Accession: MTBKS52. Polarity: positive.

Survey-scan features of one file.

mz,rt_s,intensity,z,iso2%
602.569,925,7.1e1,-,-
546.485,925,6.4e1,-,-
369.295,925,3.3e1,-,-
156.991,925,2.8e1,-,-
512.514,925,8.3e1,-,-
646.617,925,7.2e1,-,-
496.479,925,6.8e1,-,-
643.590,925,4.1e1,-,-
700.669,925,3.7e1,-,-
101.968,925,1.7e1,-,-
534.501,926,8.7e1,-,-
588.546,926,8.0e1,-,-
539.530,926,6.9e1,-,-
518.473,926,5.0e1,-,-
167.989,926,2.2e1,-,-
746.802,926,1.4e1,-,-
140.994,926,1.1e2,-,-
579.553,926,5.3e1,-,-
302.905,926,2.2e1,-,-
731.437,926,2.1e1,-,-
608.608,927,1.1e2,-,-
453.780,927,2.3e1,-,-
548.512,927,1.1e2,-,-
630.584,927,6.6e1,-,-
676.666,927,5.5e1,-,-
617.567,927,5.0e1,-,-
704.691,927,4.2e1,-,-
138.980,927,3.8e1,-,-
223.990,928,8.6e1,-,-
383.275,928,6.0e1,-,-
518.489,928,4.8e1,-,-
718.704,928,3.3e1,-,-
526.521,928,8.4e1,-,-
560.511,928,8.2e1,-,-
551.527,928,6.2e1,-,-
142.992,928,5.7e1,-,-
605.568,928,5.4e1,-,-
507.462,928,3.1e1,-,-
540.548,929,1.1e2,-,-
186.986,929,8.8e1,-,-
630.593,929,7.2e1,-,-
660.625,929,6.1e1,-,-
555.573,929,5.1e1,-,-
649.628,929,4.9e1,-,-
689.700,929,2.4e1,-,-
634.630,929,1.1e2,1,-
470.474,929,3.8e1,-,-
504.448,929,3.1e1,-,-
522.509,930,9.2e1,-,-
591.560,930,6.1e1,-,-
223.992,930,1.0e2,-,-
692.686,930,5.6e1,-,-
603.556,930,4.9e1,-,-
544.486,930,4.4e1,-,-
636.637,931,1.0e2,-,-
532.471,931,6.0e1,-,-
589.552,931,5.3e1,-,-
619.603,931,4.6e1,-,-
114.015,931,3.2e1,-,-
582.581,931,8.4e1,-,-
554.409,931,2.5e1,-,-
125.971,931,2.1e1,-,-
101.962,931,1.7e1,-,-
524.515,932,1.1e2,-,-
574.527,932,8.0e1,-,-
498.482,932,4.9e1,-,-
633.601,932,4.6e1,-,-
558.488,932,3.8e1,-,-
681.674,932,2.6e1,-,-
102.093,932,1.2e1,-,-
594.588,932,1.1e2,-,-
526.532,932,9.2e1,1,-
678.668,932,5.0e1,1,-
484.485,932,4.5e1,-,-
632.607,933,9.4e1,-,-
496.487,933,7.5e1,-,-
586.531,933,6.7e1,-,-
631.592,933,5.5e1,-,-
165.988,933,3.7e1,-,-
513.517,933,2.8e1,-,-
158.970,933,2.6e1,-,-
510.500,933,1.0e2,-,-
581.586,933,6.4e1,-,-
637.681,933,2.9e1,-,-
113.963,933,2.0e1,-,-
618.595,934,1.1e2,-,-
540.537,934,1.1e2,-,-
572.521,934,7.0e1,-,-
518.476,934,5.0e1,-,-
509.490,934,4.0e1,-,-
667.687,934,3.6e1,-,-
530.487,934,2.8e1,-,-
136.023,934,2.6e1,-,-
302.890,934,1.1e1,-,-
622.623,934,1.0e2,-,-
648.634,934,8.6e1,-,-
700.672,934,4.9e1,-,-
284.909,934,2.2e1,-,-
520.468,935,6.7e1,-,-
605.589,935,6.6e1,-,-
511.488,935,4.3e1,-,-
596.602,935,1.1e2,-,-
407.328,935,9.1e1,-,-
484.474,935,5.7e1,-,-
730.719,936,3.4e1,-,-
137.967,936,2.4e1,-,-
522.498,936,9.6e1,-,-
610.613,936,8.3e1,-,-
508.471,936,7.7e1,-,-
617.415,936,6.4e1,1,-
563.534,936,5.9e1,-,-
494.471,936,5.5e1,-,-
602.566,937,1.0e2,-,-
537.512,937,5.8e1,-,-
597.604,937,4.3e1,-,-
663.639,937,4.2e1,-,-
650.641,937,7.9e1,-,-
497.487,937,2.7e1,-,-
630.596,938,8.1e1,-,-
659.620,938,3.4e1,-,-
548.523,939,1.1e2,-,-
567.564,939,8.6e1,-,-
520.484,939,6.9e1,-,-
556.558,939,6.1e1,-,-
146.976,939,3.4e1,-,-
518.455,939,3.4e1,-,-
529.540,939,1.9e1,-,-
664.665,939,8.6e1,-,-
662.643,939,8.4e1,-,-
223.989,939,7.8e1,-,-
525.520,939,6.4e1,-,-
684.648,939,4.1e1,-,-
103.955,939,2.9e1,-,-
583.453,939,2.4e1,-,-
569.567,940,4.5e1,-,-
165.995,940,4.2e1,-,-
551.530,940,8.1e1,-,-
495.464,940,3.9e1,-,-
688.671,941,6.4e1,-,-
692.674,941,5.2e1,-,-
640.569,941,5.0e1,-,-
492.449,941,3.4e1,-,-
384.344,941,8.0e1,-,-
674.661,941,7.3e1,-,-
656.598,941,7.0e1,-,-
762.740,941,2.0e1,-,-
644.613,942,6.9e1,-,-
581.572,942,6.4e1,-,-
653.654,942,4.1e1,-,-
226.952,942,3.1e1,-,-
660.640,942,8.5e1,1,-
657.588,942,3.4e1,-,-
110.017,942,2.7e1,-,-
170.095,942,1.6e1,-,-
651.652,943,6.0e1,-,-
665.660,943,5.6e1,-,-
558.492,943,4.5e1,-,-
114.017,943,2.0e1,-,-
524.512,943,1.1e2,-,-
593.580,943,7.9e1,-,-
666.676,943,6.3e1,-,-
643.579,943,4.1e1,-,-
468.442,943,2.7e1,-,-
481.441,943,2.0e1,-,-
663.649,944,5.4e1,-,-
671.619,944,4.1e1,-,-
115.959,944,3.0e1,-,-
136.027,944,2.9e1,-,-
602.562,944,1.1e2,-,-
616.564,944,9.8e1,-,-
144.982,944,8.5e1,-,-
572.521,944,5.8e1,-,-
625.598,944,4.4e1,-,-
588.547,945,1.1e2,-,-
582.596,945,1.0e2,-,-
548.510,945,9.7e1,-,-
579.561,945,9.3e1,-,-
567.552,945,7.2e1,-,-
186.981,945,6.6e1,-,-
690.689,945,6.1e1,-,-
504.445,945,3.3e1,-,-
539.526,945,7.2e1,-,-
650.658,946,1.0e2,-,-
596.605,946,9.7e1,-,-
621.624,946,6.3e1,-,-
700.672,946,6.1e1,-,-
518.470,946,4.5e1,-,-
706.717,946,4.3e1,-,-
533.467,946,3.6e1,-,-
101.011,946,2.3e1,-,-
245.882,946,1.9e1,-,-
632.601,946,1.1e2,-,-
520.481,946,7.2e1,-,-
243.889,946,5.1e1,-,-
691.686,946,3.6e1,-,-
453.778,946,2.3e1,-,-
589.541,947,6.4e1,-,-
643.582,947,4.1e1,-,-
492.437,947,3.1e1,-,-
726.665,947,3.0e1,-,-
115.967,947,2.8e1,-,-
975.581,947,2.6e1,-,-
493.439,947,2.2e1,-,-
145.958,947,5.2e1,-,-
548.517,948,1.0e2,-,-
354.198,948,6.6e1,-,-
680.672,948,6.0e1,-,-
666.678,948,5.5e1,-,-
529.394,948,5.1e1,-,-
140.997,948,8.9e1,-,-
662.644,948,8.9e1,-,-
638.649,948,8.3e1,-,-
628.579,948,7.7e1,-,-
623.609,948,7.4e1,-,-
631.595,948,6.5e1,-,-
679.686,948,4.6e1,-,-
497.475,948,2.6e1,-,-
688.668,949,6.8e1,-,-
637.636,949,6.7e1,-,-
523.491,949,6.2e1,-,-
582.588,949,1.1e2,-,-
616.572,949,1.1e2,-,-
676.670,949,7.9e1,-,-
512.512,949,7.8e1,-,-
539.539,949,5.6e1,-,-
656.604,949,5.5e1,-,-
700.656,949,4.3e1,-,-
103.960,949,2.3e1,-,-
224.995,949,1.2e1,-,-
624.627,950,1.0e2,-,-
674.655,950,8.1e1,-,-
647.620,950,7.1e1,-,-
547.490,950,4.8e1,-,-
645.587,950,4.8e1,-,-
673.624,950,4.5e1,-,-
534.498,950,9.1e1,-,-
537.516,950,6.6e1,-,-
484.484,950,6.3e1,-,-
692.682,950,5.7e1,-,-
574.534,951,9.9e1,-,-
646.615,951,9.6e1,-,-
630.601,951,9.1e1,-,-
672.646,951,8.3e1,-,-
112.519,951,6.1e1,-,-
702.690,951,4.7e1,-,-
768.737,951,1.6e1,-,-
607.580,951,9.0e1,-,-
711.473,951,7.7e1,-,-
498.504,951,6.2e1,-,-
526.530,952,8.3e1,-,-
593.572,952,8.3e1,-,-
619.590,952,7.8e1,-,-
441.317,952,4.6e1,-,-
646.626,952,1.1e2,-,-
436.356,952,2.3e1,-,-
540.543,953,1.1e2,1,-
142.988,953,3.8e1,-,-
115.964,953,3.1e1,-,-
712.635,953,2.4e1,-,-
601.404,953,2.4e1,-,-
553.545,953,7.8e1,-,-
141.980,953,7.4e1,-,-
591.558,953,7.3e1,-,-
609.611,953,6.8e1,-,-
641.572,953,3.3e1,-,-
385.251,953,3.0e1,-,-
649.641,954,8.3e1,-,-
660.642,954,8.9e1,-,-
569.563,954,6.6e1,-,-
243.885,954,5.5e1,-,-
101.007,954,1.8e1,-,-
616.578,955,1.1e2,-,-
638.640,955,9.8e1,-,-
676.672,955,7.7e1,-,-
670.614,955,6.5e1,-,-
706.703,955,4.6e1,-,-
701.664,955,3.8e1,-,-
703.666,955,3.3e1,-,-
766.689,955,1.8e1,-,-
588.542,955,1.0e2,-,-
596.608,955,9.8e1,-,-
567.563,955,9.0e1,-,-
508.479,955,7.3e1,-,-
619.577,956,8.5e1,-,-
563.534,956,6.4e1,-,-
146.982,956,4.9e1,-,-
494.459,956,4.7e1,-,-
754.702,956,2.5e1,-,-
478.420,956,2.4e1,-,-
613.507,956,2.1e1,-,-
524.508,956,1.1e2,-,-
631.595,956,5.8e1,-,-
544.495,956,4.2e1,-,-
533.478,956,3.7e1,-,-
530.442,956,3.4e1,-,-
103.958,956,2.8e1,-,-
478.443,956,2.6e1,-,-
507.485,956,2.5e1,-,-
614.558,957,8.1e1,-,-
546.491,957,7.1e1,-,-
671.604,957,5.0e1,-,-
587.521,957,4.3e1,-,-
103.954,957,2.3e1,-,-
510.497,957,8.8e1,-,-
628.578,957,7.2e1,-,-
746.738,957,3.3e1,-,-
532.478,958,5.9e1,-,-
814.512,958,3.9e1,-,-
497.485,958,3.0e1,-,-
468.444,958,3.0e1,-,-
284.910,958,1.6e1,-,-
624.630,958,1.1e2,-,-
406.329,958,9.8e1,-,-
186.985,958,5.6e1,-,-
586.524,958,5.1e1,-,-
682.598,958,3.9e1,-,-
158.972,958,3.0e1,-,-
560.513,959,7.9e1,-,-
602.557,959,1.1e2,1,-
559.496,959,4.6e1,-,-
661.643,959,4.4e1,-,-
550.526,960,1.1e2,-,-
548.513,960,1.0e2,-,-
646.621,960,1.0e2,-,-
141.984,960,7.2e1,-,-
672.625,960,6.7e1,-,-
690.673,960,6.7e1,-,-
563.519,960,5.8e1,-,-
147.932,960,2.0e1,-,-
562.529,960,1.1e2,-,-
574.529,960,9.1e1,-,-
487.352,960,2.7e1,-,-
136.026,960,2.6e1,-,-
101.509,960,1.9e1,-,-
250.180,961,9.5e1,-,-
677.681,961,5.1e1,-,-
482.459,961,4.9e1,-,-
275.280,961,4.5e1,-,-
624.644,961,9.7e1,-,-
577.537,961,6.9e1,-,-
508.481,961,6.6e1,-,-
243.887,961,3.5e1,-,-
494.817,961,1.6e1,-,-
349.271,962,1.0e2,-,-
222.148,962,8.8e1,-,-
332.293,962,8.0e1,-,-
643.596,962,5.8e1,-,-
547.468,962,3.9e1,-,-
627.550,962,3.7e1,-,-
184.990,962,1.1e2,-,-
721.728,962,2.8e1,-,-
591.573,963,7.0e1,-,-
551.524,963,6.5e1,-,-
732.727,963,3.2e1,-,-
660.637,963,1.1e2,-,-
630.587,963,9.6e1,-,-
609.599,963,8.0e1,-,-
534.498,963,7.9e1,-,-
686.639,963,6.9e1,-,-
647.616,963,6.8e1,-,-
645.614,963,5.6e1,-,-
716.688,963,4.3e1,-,-
621.603,964,9.6e1,-,-
588.537,964,9.3e1,-,-
678.668,964,9.2e1,-,-
577.544,964,8.1e1,-,-
611.613,964,6.2e1,-,-
676.666,964,8.4e1,-,-
595.598,964,8.0e1,-,-
510.492,964,7.4e1,-,-
603.557,965,6.5e1,-,-
539.538,965,6.4e1,-,-
528.527,965,4.8e1,-,-
520.476,965,6.5e1,-,-
686.652,965,6.2e1,-,-
664.656,966,1.0e2,-,-
640.607,966,7.8e1,-,-
496.470,966,6.8e1,-,-
413.257,966,3.9e1,-,-
468.450,966,3.6e1,-,-
136.021,966,3.5e1,-,-
112.518,966,3.0e1,-,-
749.758,966,1.5e1,-,-
139.992,966,1.1e2,-,-
536.511,966,1.0e2,-,-
581.574,966,9.4e1,-,-
628.582,966,7.2e1,-,-
453.781,966,2.2e1,-,-
524.518,967,1.1e2,-,-
644.608,967,9.1e1,-,-
689.654,967,4.5e1,-,-
617.409,967,3.7e1,-,-
136.026,967,3.4e1,-,-
742.716,967,3.2e1,-,-
147.933,967,2.2e1,-,-
560.509,967,8.2e1,-,-
673.629,967,5.4e1,-,-
542.551,967,5.1e1,-,-
718.712,967,4.1e1,-,-
113.017,967,3.4e1,-,-
